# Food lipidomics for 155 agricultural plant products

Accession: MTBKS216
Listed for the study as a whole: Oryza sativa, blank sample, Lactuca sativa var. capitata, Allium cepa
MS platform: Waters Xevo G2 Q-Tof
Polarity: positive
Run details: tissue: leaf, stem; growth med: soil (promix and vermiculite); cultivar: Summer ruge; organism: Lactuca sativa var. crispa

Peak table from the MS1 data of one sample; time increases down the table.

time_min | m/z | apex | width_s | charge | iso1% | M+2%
0.31 | 365.099 | 4.5e2 | 2 | - | - | -
0.31 | 489.193 | 4.3e2 | 2 | - | - | -
0.31 | 277.112 | 4.8e2 | 4 | - | - | -
0.31 | 253.147 | 4.8e2 | 2 | - | - | -
0.31 | 179.105 | 3.5e2 | 4 | - | - | -
0.31 | 170.085 | 3.3e2 | 2 | - | - | -
0.32 | 489.210 | 1.3e3 | 1 | 1 | 23 | -
0.32 | 200.071 | 6.6e2 | 3 | - | - | -
0.32 | 395.131 | 3.5e2 | 2 | - | - | -
0.32 | 189.038 | 5.4e2 | 3 | - | - | -
0.32 | 147.935 | 4.5e2 | 2 | - | - | -
0.32 | 135.098 | 4.4e2 | 2 | - | - | -
0.33 | 165.104 | 8.4e2 | 3 | - | - | -
0.33 | 226.153 | 5.7e2 | 2 | - | - | -
0.33 | 179.109 | 5.7e2 | 5 | - | - | -
0.33 | 172.131 | 5.4e2 | 3 | - | - | -
0.33 | 217.068 | 5.1e2 | 2 | - | - | -
0.33 | 412.143 | 4.6e2 | 4 | - | - | -
0.33 | 621.136 | 4.0e2 | 3 | - | - | -
0.33 | 198.118 | 3.6e2 | 2 | - | - | -
0.33 | 171.102 | 3.6e2 | 3 | - | - | -
0.33 | 268.106 | 3.4e2 | 4 | - | - | -
0.33 | 182.988 | 3.2e2 | 3 | - | - | -
0.33 | 411.199 | 5.6e2 | 3 | - | - | -
0.33 | 238.093 | 5.3e2 | 3 | - | - | -
0.33 | 267.161 | 5.2e2 | 2 | - | - | -
0.33 | 237.149 | 5.1e2 | 1 | - | - | -
0.33 | 169.085 | 4.2e2 | 2 | - | - | -
0.33 | 328.212 | 4.0e2 | 5 | - | - | -
0.33 | 249.144 | 3.8e2 | 2 | - | - | -
0.34 | 191.144 | 1.1e3 | 5 | - | - | -
0.34 | 203.132 | 9.4e2 | 1 | - | - | -
0.34 | 285.129 | 3.5e2 | 3 | - | - | -
0.34 | 195.140 | 1.0e3 | 2 | - | - | -
0.34 | 211.131 | 7.1e2 | 2 | - | - | -
0.34 | 400.207 | 6.9e2 | 2 | - | - | -
0.34 | 241.142 | 6.6e2 | 3 | - | - | -
0.34 | 161.137 | 4.9e2 | 2 | - | - | -
0.34 | 227.130 | 4.7e2 | 5 | - | - | -
0.34 | 145.050 | 3.8e2 | 2 | - | - | -
